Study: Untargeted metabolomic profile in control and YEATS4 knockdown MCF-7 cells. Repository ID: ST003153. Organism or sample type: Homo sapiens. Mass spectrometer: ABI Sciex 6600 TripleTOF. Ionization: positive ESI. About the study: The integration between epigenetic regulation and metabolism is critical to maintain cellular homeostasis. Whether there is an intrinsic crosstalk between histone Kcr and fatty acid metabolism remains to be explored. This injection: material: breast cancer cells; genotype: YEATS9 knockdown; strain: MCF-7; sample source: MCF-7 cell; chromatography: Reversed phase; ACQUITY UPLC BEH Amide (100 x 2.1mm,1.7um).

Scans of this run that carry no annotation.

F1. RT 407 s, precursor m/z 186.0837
Product m/z: 144.0700 138.0597 126.0584 114.0602 109.0332 108.0478 99.0462 98.0612 97.0313 96.0467 84.0444 83.0143 82.0300 81.0339 80.0513 73.0301 72.0450 71.0501 70.0667 69.0353 68.0510 61.0310 60.0457 56.0514 55.0552 53.0406 43.0194 41.0397
Abundance: 3982 7910 3567 371 1598 1183 1003 4617 3083 10000 2864 897 430 2428 1368 325 880 475 1423 2756 1731 315 1569 1246 1097 664 1825 306

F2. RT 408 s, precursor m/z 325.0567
Product m/z: 179.0387 144.0666 138.0597 127.0449 126.0584 113.0389 110.0643 109.0303 108.0478 99.0448 98.0640 97.0313 96.0467 84.0483 82.0656 81.0339 80.0488 72.0450 70.0679 69.0353 68.0475 60.0479 56.0503 53.0396
Abundance: 248 2412 10000 248 2310 310 248 1360 486 726 1892 6885 7280 1862 248 779 791 342 453 1157 248 421 248 310

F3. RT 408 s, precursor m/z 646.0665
Product m/z: 646.0669 534.0336 460.9824 442.9788 419.9858 399.9742 345.0101 312.9377
Abundance: 1271 381 305 10000 229 305 305 229

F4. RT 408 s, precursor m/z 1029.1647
Product m/z: 1012.1341 986.4166 809.0433 806.5508 802.1943 646.0490 608.1190 484.9826 442.9699 405.0381 288.7470 204.0923 186.0851 168.0721
Abundance: 1877 262 10000 262 262 392 5078 262 797 262 262 5688 392 262

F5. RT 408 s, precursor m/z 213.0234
Product m/z: 194.8278 187.8165 169.0739 164.1165 163.8771 162.7941 162.1313 159.8222 155.2047 154.0269 153.0847 152.0449 151.0173 150.0569 136.0524 116.0758 110.9878 107.0888 98.9930 97.0327 86.8975 73.0313 70.0667 69.0377 68.0533 62.9585 52.9649 45.0344
Abundance: 986 986 986 845 845 845 845 845 845 986 845 845 845 845 986 986 986 986 1971 2957 986 986 10000 986 986 986 986 986

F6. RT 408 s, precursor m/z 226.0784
Product m/z: 197.0961 182.0847 180.0726 173.1920 167.0170 166.0649 153.8089 153.0691 152.8987 151.0605 150.8826 149.9347 149.8314 143.1454 139.1765 125.0065 120.0582 115.1344 111.9968 110.0570 107.0539 102.0108 96.0839 86.0976 79.0536 71.0714 70.0655 57.0703
Abundance: 5000 5000 5000 5000 5000 5000 4285 10000 4285 4285 4285 4285 4285 5000 5000 5000 10000 5000 5000 5000 10000 5000 10000 5000 5000 5000 10000 5000

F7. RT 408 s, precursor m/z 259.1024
Product m/z: 223.0800 213.0916 185.0819 184.0757 178.1016 167.0715 166.0703 149.0721 126.0079 125.0050 107.0524 105.1128 104.1095 101.0479 99.9714 98.9846 97.0340 95.0330 87.1007 86.0950 82.0695 81.0377 72.0785 61.0859 60.0817 56.0493 53.9193 45.0325
Abundance: 1120 1120 1680 1680 1120 1680 1120 1120 1120 6201 560 10000 6572 560 560 560 560 560 2240 1120 560 560 1120 3306 1680 560 560 560

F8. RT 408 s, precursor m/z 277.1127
Product m/z: 174.0846 156.0761 148.0836 147.0746 146.0861 142.0328 140.0167 139.0390 135.9066 131.0568 130.0564 129.0486 128.0734 125.0034 123.0626 122.0560 110.9907 110.0673 102.0577 101.0733 100.0839 99.0574 86.0051 85.0498 84.0444 82.0695 76.0439 66.0910
Abundance: 3999 7998 2000 2000 2000 2000 2000 2000 2000 7998 6001 2000 7998 3999 2000 2000 2000 3999 3999 2000 2000 6001 2000 6001 10000 2000 2000 2000

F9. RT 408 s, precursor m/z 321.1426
Product m/z: 275.0878 211.0267 192.0289 188.0380 181.0678 175.0222 174.0790 165.0179 163.0524 157.0150 156.0690 149.0275 148.0477 146.0266 136.0672 130.0596 129.0167 128.0798 120.0690 110.0629 102.0562 101.0196 100.0220 85.0329 84.0509 83.0514 70.0867 56.0493
Abundance: 5000 7500 2500 2500 2500 5000 7500 7500 2500 2500 10000 2500 2500 2500 5000 7500 7500 5000 2500 5000 2500 2500 5000 2500 10000 2500 2500 2500

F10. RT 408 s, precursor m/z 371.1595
Product m/z: 204.0943 186.0832 168.0758 150.0552 144.0700 138.0580 136.0639 134.0355 129.0614 127.0401 126.0584 123.0548 122.0622 120.9700 119.0118 111.0500 110.0791 108.0478 101.0648 98.0640 97.0313 96.0495 84.0457 79.8842 71.0892 60.0436 57.0703 52.9168
Abundance: 1660 4150 1660 1660 5635 10000 1660 2490 4861 830 7451 830 830 830 1660 1660 830 830 1660 2490 1660 830 1660 830 830 1660 830 830

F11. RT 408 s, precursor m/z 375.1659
Product m/z: 357.1198 322.3603 278.1006 273.9538 260.1817 244.2391 243.0852 242.9143 226.1298 221.0778 210.0947 201.1257 186.0794 155.0804 147.1172 145.0653 138.0547 137.0674 131.9706 130.0901 129.1109 127.0972 119.0670 98.1029 92.0455 70.9281 70.0655 46.0673
Abundance: 2500 2500 2500 2500 2500 2500 2500 2500 5000 2500 2500 2500 2500 5000 2500 2500 2500 5000 2500 2500 2500 2500 2500 2500 2500 2500 10000 2500

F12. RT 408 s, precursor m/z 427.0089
Product m/z: 386.0388 347.0413 329.0306 304.0296 296.9599 272.0011 249.0550 232.9645 227.0775 216.9929 201.8598 200.9404 198.9809 196.0676 185.2253 184.0776 177.0323 176.0128 169.1068 159.9573 142.9773 137.0657 136.9341 136.0639 130.0532 113.0389 98.0361 97.0340
Abundance: 2015 5996 1613 806 1613 806 2380 806 806 1209 403 6777 403 403 403 806 403 403 403 806 403 6035 806 10000 806 806 806 2015

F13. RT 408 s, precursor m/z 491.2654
Product m/z: 491.2639 473.2381 457.2725 396.2084 393.2348 368.1644 362.2291 347.0387 288.1336 261.1710 257.1259 204.1465 200.9304 200.1105 187.0814 185.0972 181.0924 178.9146 178.0603 155.0857 147.1155 137.0739 136.0655 130.0836 129.1045 101.1072 84.0818 74.0618
Abundance: 10000 1963 1309 1309 1309 1309 1963 1309 1309 1963 1309 1309 1309 1309 1309 1309 654 654 654 1309 1309 1963 1309 1309 2617 1309 1309 1309

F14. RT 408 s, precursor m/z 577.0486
Product m/z: 559.2539 527.6645 512.4734 491.2608 405.0296 321.8861 307.0315 296.8873 292.9918 282.2313 274.9829 261.1619 242.0564 241.8291 234.2726 227.0669 222.8492 187.0757 180.2046 177.0005 173.9048 173.0237 172.0675 168.9661 164.0787 133.0853 97.0313 43.9070
Abundance: 988 988 988 1482 2871 988 988 988 1482 988 1482 988 494 988 494 988 494 494 494 988 494 494 494 494 494 988 10000 988

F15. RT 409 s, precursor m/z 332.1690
Product m/z: 136.0674 123.0596 106.0342 97.0328 80.0540 78.0373
Abundance: 9346 10000 617 1625 347 200

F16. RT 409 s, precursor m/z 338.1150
Product m/z: 237.0928 199.1239 183.0914 182.0698 178.0643 155.0963 154.1003 149.0654 148.0462 145.0688 136.0641 130.0550 126.0538 125.8424 123.0581 120.0845 119.0380 114.9913 109.0495 106.0270 99.0491 97.0342 78.9887 78.0373 69.0307 67.0589 44.0506 40.0349
Abundance: 928 464 464 464 464 464 464 464 1393 464 7656 464 464 464 10000 1393 464 928 464 928 464 1857 928 464 464 464 464 464

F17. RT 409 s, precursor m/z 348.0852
Product m/z: 136.0657 97.0314
Abundance: 10000 467

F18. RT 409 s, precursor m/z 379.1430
Product m/z: 136.0674 97.0300
Abundance: 10000 418

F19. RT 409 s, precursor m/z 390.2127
Product m/z: 390.2173 310.1177 218.1540 215.0680 213.0940 209.0554 204.1387 187.0817 186.1237 185.0688 170.2071 169.0704 148.0547 147.1174 145.1061 138.1606 138.0549 136.0657 132.0838 130.0918 129.1063 127.0862 126.0585 113.0629 101.0734 100.9576 99.0407 84.0819
Abundance: 10000 10000 5000 5000 5000 5000 10000 5000 10000 5000 5000 5000 5000 10000 5000 5000 5000 5000 5000 5000 10000 5000 5000 5000 10000 5000 5000 10000

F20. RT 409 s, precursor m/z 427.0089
Product m/z: 386.0421 347.0444 329.0285 314.9825 272.9688 271.9944 249.0597 232.9605 227.0820 217.0035 214.9897 200.9347 198.9812 184.0740 178.9468 177.0437 166.0488 139.0607 138.8917 137.0692 136.9343 136.0657 135.0267 134.0763 130.0486 120.9686 98.0377 97.0300
Abundance: 1437 2949 1799 575 575 862 1833 575 862 575 575 4568 287 287 287 287 287 287 287 6104 862 10000 287 575 287 1437 575 3975

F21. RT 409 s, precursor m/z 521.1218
Product m/z: 446.0936 418.1049 400.0844 347.0392 343.0529 315.0548 277.0590 259.0453 245.0681 243.0592 232.0240 219.2118 210.1011 202.0119 200.9546 193.0568 184.0149 178.1281 178.0043 177.0381 170.0348 158.0348 152.0503 140.0136 137.0741 136.0723 79.9320 70.0633
Abundance: 1287 1930 1287 1287 1930 1287 10000 1287 4763 1930 1287 643 643 1287 1287 643 643 643 643 1287 643 1287 643 1287 643 1287 643 643

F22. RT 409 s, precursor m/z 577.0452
Product m/z: 405.0160 373.1732 365.1106 352.1368 343.0399 331.6953 318.1055 307.0466 303.8683 292.9970 278.1712 277.0637 274.9786 265.8870 261.0919 248.7538 245.0615 243.0438 227.0736 204.0905 176.9951 172.0566 157.1526 136.0641 123.0659 98.1295 97.0314 92.8903
Abundance: 872 436 436 436 436 436 436 872 436 872 436 872 872 436 436 436 436 436 872 436 436 436 436 436 436 436 10000 436

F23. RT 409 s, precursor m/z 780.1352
Product m/z: 448.4059 442.9794 405.0244 379.7748 376.1328 359.3173 321.2464 311.0763 286.7829 270.2219 242.0173 239.8534 233.9031 227.9957 227.0715 207.8035 204.0966 203.9540 199.1755 186.0834 168.0687 154.0323 150.1466 144.0820 138.0631 97.0300 95.0167 81.0314
Abundance: 410 410 1232 410 1232 410 410 410 410 410 410 410 410 410 410 410 10000 410 410 1232 410 410 410 410 821 410 410 410

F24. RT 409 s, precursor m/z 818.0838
Product m/z: 797.0569 780.4365 779.9144 682.5804 646.0534 638.0056 614.9976 613.1205 563.9906 563.0932 562.3031 561.5668 559.2347 556.8278 535.9424 529.3743 517.0240 470.2686 442.9646 416.0240 414.1515 376.1219 271.1144 245.7704 204.0926 128.0307 77.0325 45.9816
Abundance: 360 360 360 360 3079 360 10000 360 309 360 309 309 309 309 360 720 720 360 720 360 360 360 360 360 1080 360 360 360

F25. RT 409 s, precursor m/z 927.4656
Product m/z: 664.3417 663.1686 646.0569 641.4073 623.6924 623.2397 614.9976 559.4241 542.4789 542.2629 537.7561 531.0344 522.7728 518.0695 510.1097 473.2448 465.5111 449.4987 365.3550 362.7085 290.9438 246.0547 241.2375 199.1438 171.0222 151.0797 85.8775 80.9960
Abundance: 2500 2500 2500 2500 2500 2500 10000 2500 2500 2500 2500 2500 2500 2500 2500 2500 2500 2500 2500 2500 2500 5000 2500 2500 5000 2500 2500 2500

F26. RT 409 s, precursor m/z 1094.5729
Product m/z: 1094.5724 927.5032 852.0168 816.0870 796.8030 795.4587 760.8326 665.2367 633.2330 607.4025 559.8297 527.9460 515.6668 488.8969 486.1383 454.9649 442.1722 417.4700 388.3346 348.9188 330.3606 282.2599 234.8799 231.9727 202.9878 166.0397 129.1414 41.9833
Abundance: 10000 1677 839 839 839 839 839 839 839 839 839 839 839 839 839 839 839 839 839 839 839 839 1677 839 839 839 839 839

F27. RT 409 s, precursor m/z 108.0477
Product m/z: 105.1187 103.9562 102.0720 101.8719 97.0203 96.0496 92.0780 87.0562 85.9556 83.9119 81.0529 80.0552 78.0348 75.9925 74.9304 72.9834 71.9855 63.8954 58.0566 57.0703 53.0488 46.9010 45.9387 44.9996 43.9695 43.0149 42.0106
Abundance: 4285 4285 4285 4285 4285 4285 4285 4285 4285 4285 10000 10000 5000 4285 4285 4285 4285 4285 4285 5000 4285 4285 5000 4285 4285 4285 4285

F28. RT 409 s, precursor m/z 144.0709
Product m/z: 108.0451 101.0339 99.0491 98.0655 97.0342 96.0455 84.0458 83.0170 81.0415 80.0514 73.0206 72.0511 71.0549 70.0680 69.0354 68.0488 61.0739 59.0373 57.9935 56.0493 55.0167 54.0361 53.0407 52.9271 51.9025 44.0151 43.0176 41.0416
Abundance: 1032 1032 2064 3096 1032 2064 2064 2064 2064 2064 1032 1032 2064 5161 10000 2064 884 884 884 1032 3096 1032 3096 884 884 1032 3096 2064

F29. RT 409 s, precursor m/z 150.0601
Product m/z: 150.0605 122.9537 108.9087 94.0424 88.0754 87.0300 79.0112 74.0292 73.0110 72.0034 70.0656 69.0296 67.0577 65.0090 63.9403 62.0054 61.0102 59.0136 58.0620 56.0493 55.0209 53.0458 48.9951 46.0550 45.0345 43.9080 42.9310 40.9579
Abundance: 3320 1660 3320 1660 1660 1660 1660 1423 1423 1423 1660 1660 1660 1423 1423 1423 10000 1423 1660 3320 1660 1423 1423 1423 1423 1423 1423 1423

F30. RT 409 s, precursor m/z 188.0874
Product m/z: 154.0393 146.0777 142.0916 140.0186 138.8817 138.0664 136.8882 135.1149 131.8610 130.9026 128.0672 127.8335 125.0664 114.0648 102.9314 100.0700 98.9862 98.0530 97.0646 84.0845 80.0464 79.0574 72.0821 69.0331 61.0102 58.0662 57.0353 55.0563
Abundance: 2500 2500 2142 2142 2142 2142 2142 2142 2142 2142 2500 2142 2500 2500 2500 5000 5000 5000 2500 2500 2500 2500 10000 5000 2500 5000 2500 2500
